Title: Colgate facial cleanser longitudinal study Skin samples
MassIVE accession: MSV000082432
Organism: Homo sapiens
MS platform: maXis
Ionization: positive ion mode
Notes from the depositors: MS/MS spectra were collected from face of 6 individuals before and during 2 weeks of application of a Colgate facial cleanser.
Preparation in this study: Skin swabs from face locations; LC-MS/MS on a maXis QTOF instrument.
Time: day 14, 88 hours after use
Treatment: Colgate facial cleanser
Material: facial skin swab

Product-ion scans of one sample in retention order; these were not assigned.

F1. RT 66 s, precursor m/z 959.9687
#m/z | RelativeIntensity
248.9088 | 26
299.9188 | 20
421.9740 | 15
431.9398 | 17
441.0868 | 17
453.9689 | 18
561.1863 | 19
561.9321 | 24
789.9576 | 18
868.0153 | 21
890.0510 | 19
902.0372 | 19
957.9926 | 95
959.9581 | 100

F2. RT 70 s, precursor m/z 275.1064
#m/z | RelativeIntensity
115.0483 | 20
176.0824 | 18
179.9864 | 12
217.1087 | 16
229.9973 | 11
259.0775 | 15
273.1389 | 15
273.2160 | 21
275.1085 | 100

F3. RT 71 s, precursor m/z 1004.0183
#m/z | RelativeIntensity
83.0280 | 12
84.0838 | 16
86.0997 | 7
241.1412 | 11
369.0926 | 8
421.9727 | 7
583.5032 | 7
623.0991 | 9
639.9382 | 9
807.1626 | 7
872.0205 | 7
943.9941 | 100
944.9872 | 23
996.9037 | 8

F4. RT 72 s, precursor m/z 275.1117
#m/z | RelativeIntensity
107.0740 | 34
159.0943 | 21
208.0878 | 7
231.1218 | 16
236.0280 | 16
251.9905 | 10
273.1871 | 7
275.1092 | 100

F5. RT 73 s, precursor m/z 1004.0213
#m/z | RelativeIntensity
227.0791 | 8
319.1176 | 16
362.9471 | 15
460.1577 | 7
484.7000 | 15
523.2928 | 10
611.0255 | 14
724.8412 | 12
848.9410 | 12
885.3694 | 6
921.9820 | 19
943.9891 | 100
945.0031 | 30
1001.6887 | 9

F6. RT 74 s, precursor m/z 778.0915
#m/z | RelativeIntensity
227.0835 | 19
294.1899 | 18
311.1976 | 14
353.1996 | 16
429.9399 | 13
439.9973 | 19
519.3780 | 14
541.9562 | 16
547.4082 | 13
561.9686 | 19
693.9854 | 100
695.0083 | 12
736.0499 | 18
778.0875 | 27

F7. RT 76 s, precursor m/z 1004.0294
#m/z | RelativeIntensity
86.0983 | 17
227.0806 | 8
311.1917 | 7
339.1255 | 7
560.0554 | 6
624.7928 | 5
712.9860 | 4
789.9884 | 5
790.9968 | 8
797.5658 | 10
872.0015 | 5
943.9834 | 100
945.0046 | 11
946.7693 | 5

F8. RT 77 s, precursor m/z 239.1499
#m/z | RelativeIntensity
89.0615 | 88
123.1182 | 59
163.0989 | 55
175.1185 | 99
179.0693 | 66
186.0995 | 55
211.9444 | 100

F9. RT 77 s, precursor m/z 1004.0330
#m/z | RelativeIntensity
188.0648 | 11
205.0898 | 12
303.1949 | 10
505.3744 | 10
607.0048 | 12
621.9199 | 9
679.0872 | 8
757.2813 | 9
778.9716 | 8
921.9895 | 13
944.0102 | 100
944.9852 | 47
945.0344 | 10
945.9850 | 15

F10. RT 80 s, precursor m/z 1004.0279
#m/z | RelativeIntensity
86.0968 | 22
189.0435 | 20
293.1745 | 28
527.9039 | 14
737.1576 | 13
779.0383 | 11
799.0144 | 14
845.6238 | 11
892.9940 | 15
899.0433 | 12
922.0226 | 15
943.9980 | 100
944.9836 | 27
985.1534 | 15

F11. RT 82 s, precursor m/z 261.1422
#m/z | RelativeIntensity
130.0449 | 3
132.1042 | 22
133.1103 | 3
153.1298 | 5
174.9880 | 4
198.1068 | 8
199.1090 | 5
209.1551 | 4
242.1372 | 2
243.1389 | 4
244.1152 | 10
261.1389 | 100

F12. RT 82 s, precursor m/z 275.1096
#m/z | RelativeIntensity
166.9790 | 5
213.0783 | 16
221.1291 | 12
229.0377 | 12
257.2362 | 14
275.1097 | 100

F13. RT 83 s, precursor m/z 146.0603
#m/z | RelativeIntensity
118.0836 | 3
146.0594 | 100

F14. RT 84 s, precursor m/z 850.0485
#m/z | RelativeIntensity
175.9899 | 6
194.0177 | 5
245.9373 | 7
247.9420 | 4
249.0531 | 4
319.9322 | 8
328.9688 | 4
523.9542 | 4
655.9808 | 4
675.9816 | 17
693.9859 | 4
808.0025 | 100
809.0015 | 26
850.0491 | 41

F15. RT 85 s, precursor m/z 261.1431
#m/z | RelativeIntensity
132.1020 | 14
133.1070 | 6
148.0568 | 5
198.1136 | 14
242.0485 | 6
244.1173 | 8
245.1443 | 4
247.0876 | 6
261.1396 | 100

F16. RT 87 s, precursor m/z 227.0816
#m/z | RelativeIntensity
98.9825 | 94
107.0838 | 100
149.0462 | 79
168.9501 | 63
183.1042 | 47
203.9527 | 60
210.1601 | 94
211.1061 | 46

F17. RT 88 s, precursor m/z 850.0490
#m/z | RelativeIntensity
243.9477 | 5
256.9566 | 6
319.9244 | 6
340.9258 | 5
344.9384 | 5
348.9711 | 5
389.9704 | 4
461.9832 | 5
543.9733 | 7
544.9706 | 5
675.9847 | 7
807.9973 | 100
809.0096 | 19
850.0509 | 60

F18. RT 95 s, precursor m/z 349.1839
#m/z | RelativeIntensity
133.0851 | 18
167.0744 | 16
215.0387 | 9
217.0767 | 9
235.0967 | 9
290.1635 | 9
302.0996 | 5
327.1676 | 20
330.1606 | 8
343.9865 | 6
347.1933 | 9
349.1803 | 100

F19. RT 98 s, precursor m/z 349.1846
#m/z | RelativeIntensity
174.1010 | 11
185.0816 | 7
196.9934 | 10
249.1591 | 10
290.2003 | 7
307.1461 | 8
327.1548 | 13
349.1872 | 100

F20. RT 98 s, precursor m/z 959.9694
#m/z | RelativeIntensity
359.0720 | 21
431.1942 | 13
487.9382 | 14
489.9464 | 14
497.0851 | 13
529.9316 | 15
552.8611 | 19
677.0822 | 15
713.9855 | 33
749.8853 | 17
805.9409 | 18
924.1909 | 18
957.9991 | 34
959.9755 | 100

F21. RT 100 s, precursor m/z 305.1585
#m/z | RelativeIntensity
235.0808 | 11
262.1317 | 10
277.0536 | 9
303.1519 | 8
303.2236 | 6
305.1550 | 100

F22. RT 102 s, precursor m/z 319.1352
#m/z | RelativeIntensity
132.0834 | 13
213.1272 | 9
237.1377 | 16
261.1289 | 8
275.1114 | 13
282.1803 | 25
283.0284 | 11
297.1713 | 16
303.1503 | 21
317.2192 | 22
317.3015 | 12
319.1398 | 100

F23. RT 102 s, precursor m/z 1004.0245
#m/z | RelativeIntensity
278.8655 | 9
324.9860 | 10
486.9265 | 10
497.3786 | 12
512.0961 | 10
549.2581 | 11
552.0875 | 9
646.2679 | 10
688.0641 | 7
769.9676 | 37
907.0724 | 8
943.9900 | 100
945.0129 | 30
946.0303 | 10

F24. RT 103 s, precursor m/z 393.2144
#m/z | RelativeIntensity
165.0051 | 23
167.0217 | 19
225.1068 | 14
241.2165 | 14
277.0975 | 28
279.1082 | 26
307.1833 | 15
317.7206 | 6
324.2147 | 5
328.1636 | 8
335.1463 | 17
352.9985 | 12
391.1643 | 22
393.2170 | 100

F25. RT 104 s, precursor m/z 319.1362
#m/z | RelativeIntensity
132.1040 | 17
175.1015 | 14
188.9074 | 8
197.0853 | 14
237.1082 | 10
259.1193 | 25
275.1186 | 11
277.2144 | 9
279.0023 | 3
283.2672 | 9
303.1510 | 8
317.1152 | 8
319.1384 | 100

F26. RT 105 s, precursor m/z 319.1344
#m/z | RelativeIntensity
86.0942 | 12
205.0979 | 9
259.1119 | 7
260.1117 | 6
261.1328 | 9
263.2370 | 5
278.2247 | 4
279.2230 | 5
295.8716 | 10
303.1331 | 7
319.1372 | 100

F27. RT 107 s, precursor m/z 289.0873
#m/z | RelativeIntensity
163.0380 | 9
176.0555 | 19
179.1732 | 15
199.1316 | 10
227.0885 | 12
231.0812 | 22
238.0688 | 16
289.0901 | 100

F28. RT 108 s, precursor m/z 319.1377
#m/z | RelativeIntensity
118.0575 | 13
180.0339 | 4
188.0711 | 6
194.0665 | 8
199.1382 | 8
235.0564 | 5
261.1317 | 7
284.1137 | 8
317.1333 | 6
319.1356 | 100

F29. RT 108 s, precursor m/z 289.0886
#m/z | RelativeIntensity
120.0201 | 10
123.0454 | 7
231.0907 | 12
244.1620 | 8
245.1007 | 11
255.1616 | 4
289.0880 | 100

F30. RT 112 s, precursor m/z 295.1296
#m/z | RelativeIntensity
103.0400 | 17
120.0796 | 27
163.1133 | 21
166.0876 | 89
167.0969 | 16
173.1272 | 17
177.1127 | 15
186.0893 | 31
217.1070 | 21
232.0918 | 27
233.1026 | 16
278.1009 | 17
279.2380 | 17
295.1256 | 100

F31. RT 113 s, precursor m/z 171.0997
#m/z | RelativeIntensity
135.1173 | 9
148.0124 | 28
155.1070 | 16
171.1012 | 100

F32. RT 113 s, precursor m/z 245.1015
#m/z | RelativeIntensity
91.0545 | 10
153.0469 | 9
153.0936 | 5
159.9628 | 10
177.1038 | 6
185.0828 | 7
199.1794 | 5
202.1444 | 9
212.1407 | 10
219.0543 | 10
245.0995 | 100

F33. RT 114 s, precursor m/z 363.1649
#m/z | RelativeIntensity
149.0272 | 23
157.0793 | 15
165.0998 | 8
195.0825 | 16
235.1048 | 26
301.1451 | 29
303.1422 | 100
304.1743 | 7
305.1600 | 16
319.0944 | 19
347.3239 | 19
348.3084 | 14
361.1760 | 17
363.1653 | 93

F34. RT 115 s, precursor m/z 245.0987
#m/z | RelativeIntensity
86.0924 | 7
143.0710 | 12
183.1035 | 12
243.2195 | 14
245.1013 | 100

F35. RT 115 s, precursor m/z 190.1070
#m/z | RelativeIntensity
97.9423 | 14
144.1018 | 46
149.0448 | 23
149.9589 | 14
151.0861 | 7
153.1251 | 23
172.0985 | 17
172.1350 | 19
190.1101 | 100

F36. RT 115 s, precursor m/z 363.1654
#m/z | RelativeIntensity
101.0964 | 26
120.0816 | 27
167.0698 | 21
183.1143 | 29
303.1418 | 100
304.1447 | 33
320.0746 | 15
322.0788 | 15
324.1597 | 18
337.2027 | 17
340.1814 | 13
342.1702 | 12
345.1404 | 41
346.1332 | 21

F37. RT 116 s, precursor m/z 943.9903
#m/z | RelativeIntensity
305.1352 | 7
322.9655 | 6
335.1516 | 10
340.0995 | 10
341.1303 | 5
545.9323 | 17
586.9353 | 6
768.9548 | 4
845.9968 | 6
863.0788 | 6
881.5651 | 5
897.2875 | 5
936.1735 | 4
944.0024 | 100

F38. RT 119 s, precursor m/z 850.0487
#m/z | RelativeIntensity
248.9259 | 4
254.9779 | 7
299.9272 | 7
319.9373 | 5
339.2271 | 4
431.9479 | 9
451.9526 | 4
523.9515 | 5
543.9627 | 6
655.9707 | 8
675.9791 | 11
807.9944 | 100
808.9996 | 17
850.0447 | 31

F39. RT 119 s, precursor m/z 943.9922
#m/z | RelativeIntensity
340.1748 | 8
396.0695 | 8
462.2052 | 5
480.4832 | 5
496.8387 | 7
501.0478 | 5
501.1485 | 5
590.9539 | 6
661.1418 | 7
710.1160 | 5
857.0486 | 3
859.2708 | 7
940.9752 | 5
943.9981 | 100

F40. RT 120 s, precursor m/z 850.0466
#m/z | RelativeIntensity
236.9578 | 3
319.9408 | 5
431.9496 | 3
451.9572 | 4
543.9697 | 4
563.9519 | 5
583.9843 | 3
655.9848 | 3
675.9774 | 9
676.9766 | 3
808.0012 | 100
809.0060 | 17
810.0073 | 6
850.0427 | 22

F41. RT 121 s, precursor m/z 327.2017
#m/z | RelativeIntensity
85.1015 | 29
95.0639 | 37
133.0902 | 38
163.1013 | 38
176.9955 | 29
177.1154 | 100
199.0987 | 33
262.1528 | 38
265.0992 | 39
267.0855 | 33
281.1647 | 41
283.1824 | 33
303.2885 | 30
311.1318 | 34

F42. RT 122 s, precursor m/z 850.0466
#m/z | RelativeIntensity
245.9369 | 4
254.9726 | 5
299.9249 | 7
451.9570 | 4
454.9357 | 4
541.9507 | 5
543.9692 | 4
563.9637 | 5
583.9743 | 4
655.9586 | 4
675.9736 | 5
808.0012 | 100
808.9993 | 15
850.0421 | 23

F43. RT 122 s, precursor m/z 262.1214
#m/z | RelativeIntensity
130.0643 | 70
132.1064 | 32
154.0681 | 39
184.0943 | 20
188.0707 | 65
200.0748 | 25
209.1291 | 20
244.0946 | 33
260.1814 | 34
262.1234 | 100

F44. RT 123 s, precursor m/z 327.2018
#m/z | RelativeIntensity
116.9933 | 21
133.0857 | 71
174.9915 | 22
177.1117 | 100
182.0819 | 23
212.0838 | 28
221.1373 | 18
267.0515 | 19
280.1665 | 51
283.1799 | 29
311.1744 | 36
311.3031 | 17
325.1604 | 21
327.2057 | 79

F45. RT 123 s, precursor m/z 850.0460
#m/z | RelativeIntensity
228.9123 | 6
254.9747 | 4
299.9259 | 7
337.9470 | 5
431.9444 | 5
471.9635 | 6
523.9674 | 5
543.9536 | 13
563.9744 | 5
675.9641 | 8
808.0018 | 100
809.0028 | 14
810.0165 | 4
850.0381 | 38

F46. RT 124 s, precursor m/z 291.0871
#m/z | RelativeIntensity
87.0462 | 15
123.0420 | 35
124.0477 | 12
127.1547 | 17
133.1056 | 14
139.0397 | 100
143.1127 | 17
163.0336 | 15
165.0570 | 26
169.0522 | 37
205.0790 | 18
207.0574 | 14
280.0548 | 13
289.1190 | 21

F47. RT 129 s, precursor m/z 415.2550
#m/z | RelativeIntensity
89.0618 | 98
133.0858 | 100
177.1114 | 56
219.0655 | 34
225.1203 | 43
238.1026 | 40
239.1479 | 41
241.1402 | 28
327.1948 | 32
331.2278 | 52
354.1329 | 31
372.2285 | 84
389.2479 | 29
397.2215 | 40

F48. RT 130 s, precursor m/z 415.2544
#m/z | RelativeIntensity
89.0612 | 16
103.0378 | 10
133.0879 | 53
175.0923 | 15
177.1134 | 57
213.0907 | 11
261.1180 | 11
274.0802 | 11
283.1775 | 13
288.1162 | 11
327.1978 | 13
351.1589 | 12
399.1983 | 15
415.2572 | 100

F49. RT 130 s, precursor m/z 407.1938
#m/z | RelativeIntensity
151.1055 | 8
157.0966 | 8
159.9665 | 6
161.0091 | 7
225.0564 | 5
263.0728 | 7
278.1582 | 6
296.0858 | 4
304.1865 | 4
339.2104 | 4
347.1671 | 27
349.1781 | 15
405.2132 | 5
407.1943 | 100

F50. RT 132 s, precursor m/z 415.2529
#m/z | RelativeIntensity
89.0614 | 36
133.0866 | 100
165.0604 | 20
177.1114 | 60
180.1197 | 19
198.0309 | 20
247.0914 | 17
263.0914 | 22
265.1574 | 16
283.1866 | 20
287.1802 | 18
317.0987 | 18
327.2002 | 17
397.2087 | 25

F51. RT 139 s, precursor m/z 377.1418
#m/z | RelativeIntensity
120.0617 | 7
199.0425 | 5
206.0927 | 7
207.0632 | 6
226.1140 | 5
231.0817 | 5
243.1385 | 5
249.0573 | 6
255.0734 | 6
261.1366 | 8
297.1810 | 7
319.1410 | 8
343.1375 | 6
377.1407 | 100

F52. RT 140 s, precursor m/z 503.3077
#m/z | RelativeIntensity
120.0663 | 24
133.0888 | 58
177.1131 | 69
178.1154 | 15
239.1629 | 18
243.1308 | 14
305.2503 | 14
352.0435 | 15
415.2589 | 15
437.2363 | 13
459.2667 | 23
462.2641 | 17
482.2692 | 15
503.3112 | 100

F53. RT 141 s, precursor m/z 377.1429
#m/z | RelativeIntensity
137.0642 | 5
149.0258 | 3
171.1444 | 5
179.0770 | 5
209.0463 | 4
250.0807 | 4
303.1691 | 4
315.0346 | 4
319.1349 | 14
320.1375 | 4
329.1423 | 4
359.2074 | 4
375.2216 | 3
377.1433 | 100

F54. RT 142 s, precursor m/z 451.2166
#m/z | RelativeIntensity
130.0520 | 4
190.1315 | 4
241.0368 | 4
247.1512 | 5
291.2029 | 5
303.0851 | 4
322.1917 | 3
338.1035 | 6
373.0700 | 4
374.2654 | 4
393.2121 | 16
412.0992 | 4
413.2816 | 6
451.2117 | 100

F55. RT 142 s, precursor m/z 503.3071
#m/z | RelativeIntensity
133.0875 | 100
162.9922 | 28
173.0812 | 36
177.1119 | 98
178.1147 | 42
189.0412 | 32
215.1411 | 25
266.1731 | 42
338.1119 | 34
340.1583 | 27
415.2676 | 32
427.1347 | 24
437.2292 | 27
486.3023 | 22

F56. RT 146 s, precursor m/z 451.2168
#m/z | RelativeIntensity
122.0829 | 4
168.0654 | 4
176.1090 | 5
197.0486 | 4
213.1087 | 3
249.0256 | 3
255.1732 | 4
321.1937 | 3
363.1708 | 3
375.1969 | 3
393.2113 | 12
409.1721 | 3
435.2244 | 5
451.2146 | 100

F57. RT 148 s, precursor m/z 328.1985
#m/z | RelativeIntensity
107.0510 | 38
133.0895 | 17
159.0805 | 15
174.9922 | 49
175.0385 | 31
195.1201 | 14
199.1444 | 17
232.1026 | 16
234.0883 | 17
283.1742 | 100
284.1810 | 23
293.1649 | 29
311.1717 | 82
325.2114 | 14

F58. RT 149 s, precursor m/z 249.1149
#m/z | RelativeIntensity
159.0828 | 33
183.9223 | 36
189.0403 | 60
189.0919 | 25
191.0754 | 26
197.0846 | 19
203.1097 | 18
204.0748 | 20
213.1184 | 18
219.0292 | 10
231.1529 | 27
233.0677 | 19
237.0242 | 19
249.1122 | 100

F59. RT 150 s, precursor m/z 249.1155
#m/z | RelativeIntensity
158.0741 | 7
171.0836 | 16
188.0681 | 11
189.0468 | 19
204.0780 | 10
204.1210 | 7
207.0558 | 15
218.0897 | 9
233.0703 | 16
241.0719 | 12
249.1172 | 100

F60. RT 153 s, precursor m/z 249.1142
#m/z | RelativeIntensity
95.0849 | 19
115.0374 | 16
132.0988 | 17
153.1375 | 12
159.0904 | 13
175.1193 | 13
177.1175 | 11
191.0970 | 12
203.0612 | 6
205.1076 | 17
219.0885 | 13
221.1130 | 21
249.1134 | 100

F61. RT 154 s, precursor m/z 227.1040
#m/z | RelativeIntensity
111.1176 | 14
113.0226 | 14
143.1027 | 17
153.0916 | 15
161.0676 | 18
164.9472 | 10
173.1326 | 15
176.9841 | 13
178.0687 | 12
189.0428 | 31
191.0370 | 13
205.0893 | 22
207.0609 | 14
227.1026 | 100

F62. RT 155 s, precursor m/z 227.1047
#m/z | RelativeIntensity
83.0475 | 10
109.1002 | 18
127.0744 | 39
149.0889 | 17
151.1198 | 26
156.0756 | 24
165.0875 | 19
169.1260 | 23
179.1023 | 20
186.9560 | 25
191.1879 | 37
209.1500 | 20
209.1873 | 23
227.1055 | 100

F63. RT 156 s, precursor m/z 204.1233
#m/z | RelativeIntensity
85.0601 | 9
86.0976 | 8
87.1013 | 19
132.0820 | 8
132.0956 | 13
158.1156 | 100
159.1196 | 27
186.1140 | 8
190.8032 | 2
204.1252 | 66

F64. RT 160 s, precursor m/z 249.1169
#m/z | RelativeIntensity
107.0853 | 67
110.0701 | 49
157.0445 | 34
174.0670 | 41
189.0494 | 51
191.0906 | 54
196.0994 | 75
201.0572 | 29
203.0892 | 31
205.0807 | 41
207.0586 | 58
227.1044 | 100
233.0739 | 54
240.1280 | 32

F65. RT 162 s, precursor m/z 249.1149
#m/z | RelativeIntensity
131.0902 | 5
133.0549 | 5
157.0543 | 8
158.0515 | 4
159.0793 | 20
161.1011 | 6
171.0735 | 5
177.0579 | 6
187.0758 | 13
189.0868 | 6
191.0762 | 4
195.0992 | 5
204.0798 | 6
249.1120 | 100

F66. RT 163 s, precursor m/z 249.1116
#m/z | RelativeIntensity
98.0251 | 3
129.0688 | 6
129.1021 | 3
157.0466 | 6
159.0818 | 6
161.0928 | 6
175.0602 | 3
187.0728 | 16
189.0947 | 5
203.0904 | 3
204.0741 | 5
216.0801 | 5
219.1047 | 4
249.1123 | 100

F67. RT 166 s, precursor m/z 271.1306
#m/z | RelativeIntensity
89.0619 | 19
94.0736 | 16
130.0459 | 14
176.1371 | 18
189.0497 | 21
205.0898 | 51
205.1220 | 15
207.0526 | 39
229.2086 | 21
229.2283 | 19
233.0670 | 48
237.0672 | 13
249.1191 | 100
251.0837 | 57

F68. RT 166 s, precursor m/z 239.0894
#m/z | RelativeIntensity
95.0896 | 13
99.0419 | 10
120.0807 | 46
121.0881 | 10
166.0878 | 13
167.0719 | 8
188.0892 | 7
192.1025 | 75
193.1009 | 10
194.1163 | 12
195.1335 | 10
196.9160 | 11
221.2350 | 13
239.0903 | 100

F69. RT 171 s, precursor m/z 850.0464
#m/z | RelativeIntensity
236.9683 | 10
245.9360 | 7
318.9931 | 6
337.9446 | 6
363.0295 | 5
402.9325 | 6
561.1696 | 6
563.9789 | 6
635.9728 | 6
655.9877 | 9
675.9821 | 20
807.9991 | 100
809.0031 | 40
850.0449 | 53

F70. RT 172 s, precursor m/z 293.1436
#m/z | RelativeIntensity
89.0608 | 34
121.0591 | 14
133.0862 | 35
163.0296 | 18
169.0464 | 15
189.0508 | 33
196.0909 | 26
218.0942 | 18
231.1610 | 14
233.0659 | 41
249.1195 | 42
266.1476 | 18
271.0551 | 23
293.1396 | 100

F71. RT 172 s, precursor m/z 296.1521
#m/z | RelativeIntensity
89.0596 | 100
133.0880 | 84
137.0612 | 29
151.0999 | 23
175.0926 | 31
177.0861 | 28
177.1136 | 42
213.0764 | 21
229.1080 | 29
239.1516 | 17
239.2449 | 28
255.2357 | 36
290.8984 | 22
294.1461 | 20

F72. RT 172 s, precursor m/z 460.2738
#m/z | RelativeIntensity
162.0897 | 8
175.0953 | 8
177.1133 | 16
181.0491 | 15
205.1064 | 10
220.0866 | 8
245.0569 | 8
263.0742 | 8
317.1426 | 8
341.1774 | 12
415.2609 | 8
424.2315 | 8
443.2504 | 57
460.2729 | 100

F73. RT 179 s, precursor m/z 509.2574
#m/z | RelativeIntensity
146.0252 | 10
151.0394 | 10
181.0494 | 20
200.1374 | 9
213.1780 | 20
217.1324 | 10
267.1491 | 29
273.0947 | 10
275.0781 | 11
325.0926 | 15
341.1452 | 15
367.1228 | 10
437.1460 | 9
509.2578 | 100

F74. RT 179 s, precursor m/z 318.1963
#m/z | RelativeIntensity
89.0606 | 57
113.0617 | 6
124.0819 | 12
133.0858 | 100
134.0918 | 13
155.0992 | 11
177.1138 | 57
221.1368 | 18
223.0363 | 6
239.1546 | 11
240.1537 | 7
265.1665 | 6
283.1752 | 30
309.1962 | 11

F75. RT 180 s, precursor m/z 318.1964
#m/z | RelativeIntensity
89.0596 | 88
91.0778 | 5
131.0714 | 5
133.0869 | 100
134.0886 | 11
155.0948 | 8
175.0909 | 5
177.1118 | 44
178.1146 | 6
199.1310 | 5
221.1401 | 10
239.1526 | 5
283.1779 | 7
309.1936 | 6

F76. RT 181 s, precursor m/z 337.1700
#m/z | RelativeIntensity
89.0598 | 100
122.0278 | 31
131.0738 | 36
133.0855 | 64
134.0931 | 28
173.0790 | 37
177.1081 | 54
178.1161 | 31
232.1283 | 41
277.0924 | 35
315.1539 | 40
329.1871 | 85
329.6862 | 33
337.1705 | 66

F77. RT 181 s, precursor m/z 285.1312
#m/z | RelativeIntensity
97.0514 | 6
110.1045 | 13
111.0033 | 7
114.0908 | 11
169.0876 | 8
184.0722 | 12
197.0813 | 7
217.0937 | 12
243.2318 | 9
247.2437 | 8
251.1273 | 10
261.2553 | 5
265.1829 | 8
285.1273 | 100

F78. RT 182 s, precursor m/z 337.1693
#m/z | RelativeIntensity
89.0635 | 100
96.9219 | 28
103.0406 | 72
110.0729 | 29
133.0808 | 25
142.1196 | 22
156.1348 | 25
183.0625 | 27
195.0614 | 23
199.1503 | 25
261.1357 | 26
274.1218 | 27
297.1651 | 22
335.1553 | 29

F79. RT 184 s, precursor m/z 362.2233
#m/z | RelativeIntensity
89.0602 | 71
131.0732 | 8
133.0873 | 100
146.0915 | 9
157.0889 | 9
167.0702 | 8
175.1078 | 8
177.1109 | 47
239.1562 | 9
243.1560 | 13
265.1648 | 10
283.1764 | 18
315.1281 | 7
360.1327 | 9

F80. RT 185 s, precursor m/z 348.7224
#m/z | RelativeIntensity
89.0596 | 60
103.0406 | 16
133.0849 | 100
134.0488 | 13
134.0937 | 9
147.0680 | 9
175.0951 | 10
177.1125 | 68
178.1102 | 15
221.1393 | 21
238.9949 | 9
265.1626 | 9
283.1750 | 11
340.7037 | 9

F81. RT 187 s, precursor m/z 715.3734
#m/z | RelativeIntensity
93.0693 | 18
113.0531 | 21
125.0579 | 22
169.1255 | 20
171.1111 | 22
193.0804 | 18
211.1432 | 29
219.1400 | 18
303.2126 | 18
340.1255 | 24
379.2159 | 18
491.2504 | 18
658.3625 | 18
715.3778 | 100

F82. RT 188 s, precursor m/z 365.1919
#m/z | RelativeIntensity
89.0615 | 100
90.0644 | 30
131.0671 | 25
133.0845 | 45
163.0897 | 32
165.1173 | 41
167.0636 | 33
177.1135 | 62
221.1379 | 40
230.1534 | 31
341.1727 | 48
346.7177 | 25
359.2018 | 39
365.1928 | 59

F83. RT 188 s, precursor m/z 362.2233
#m/z | RelativeIntensity
89.0601 | 83
131.0717 | 13
133.0856 | 100
134.0874 | 7
146.0925 | 5
155.1033 | 6
175.0958 | 6
177.1118 | 91
178.1177 | 9
199.1236 | 6
221.1382 | 22
239.1480 | 5
283.1757 | 10
327.2068 | 5

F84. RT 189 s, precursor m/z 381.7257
#m/z | RelativeIntensity
87.0430 | 21
89.0568 | 26
90.0608 | 37
93.0672 | 19
133.0860 | 100
147.0694 | 24
155.0983 | 25
166.0879 | 27
177.1122 | 69
195.1185 | 22
210.1175 | 18
221.1400 | 20
283.1827 | 27
284.1579 | 23

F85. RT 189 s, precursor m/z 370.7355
#m/z | RelativeIntensity
89.0597 | 25
90.0659 | 14
103.0395 | 23
133.0872 | 100
175.0982 | 13
177.1162 | 42
191.0916 | 13
192.0977 | 9
221.1489 | 15
246.1369 | 8
293.1743 | 9
311.2349 | 10
362.7230 | 9
369.1692 | 8

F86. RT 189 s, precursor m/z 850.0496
#m/z | RelativeIntensity
236.9563 | 4
245.9356 | 4
248.9132 | 4
276.9707 | 4
289.1778 | 4
333.2021 | 4
342.2395 | 4
431.2621 | 5
471.9719 | 5
583.9748 | 5
675.9719 | 9
807.9982 | 100
809.0245 | 22
850.0507 | 32

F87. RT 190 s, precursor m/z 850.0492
#m/z | RelativeIntensity
227.9371 | 5
234.1524 | 5
287.0265 | 6
304.1335 | 5
319.9398 | 7
349.1994 | 6
563.9618 | 10
583.9697 | 7
635.9694 | 5
655.9631 | 5
675.9839 | 19
808.0042 | 100
809.0112 | 17
850.0451 | 38

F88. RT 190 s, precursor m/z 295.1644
#m/z | RelativeIntensity
152.0603 | 17
161.0942 | 12
163.1423 | 14
176.1494 | 13
183.1440 | 14
194.0957 | 13
199.1742 | 14
203.0240 | 13
223.1111 | 19
237.2224 | 23
254.0038 | 15
255.0668 | 13
277.1555 | 62
295.1616 | 100

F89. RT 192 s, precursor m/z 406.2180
#m/z | RelativeIntensity
87.0471 | 8
88.0461 | 10
89.0585 | 40
111.0495 | 9
133.0863 | 77
163.1045 | 7
177.1119 | 27
217.0995 | 8
259.1235 | 8
329.1705 | 8
371.1662 | 9
375.1963 | 9
396.2258 | 10
406.2203 | 100

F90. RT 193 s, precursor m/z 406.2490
#m/z | RelativeIntensity
89.0611 | 30
121.1017 | 19
133.0875 | 100
134.0881 | 36
177.1091 | 52
212.1395 | 21
227.1287 | 16
240.1782 | 21
265.1656 | 33
294.1241 | 21
326.2193 | 16
339.2095 | 21
348.9881 | 20
391.1682 | 16

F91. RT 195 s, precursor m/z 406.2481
#m/z | RelativeIntensity
87.0441 | 4
89.0592 | 36
90.0592 | 4
124.0751 | 6
133.0859 | 100
134.0896 | 12
155.0941 | 5
177.1133 | 59
221.1380 | 18
239.1518 | 6
265.1587 | 7
283.1693 | 5
327.2066 | 10
371.2294 | 6
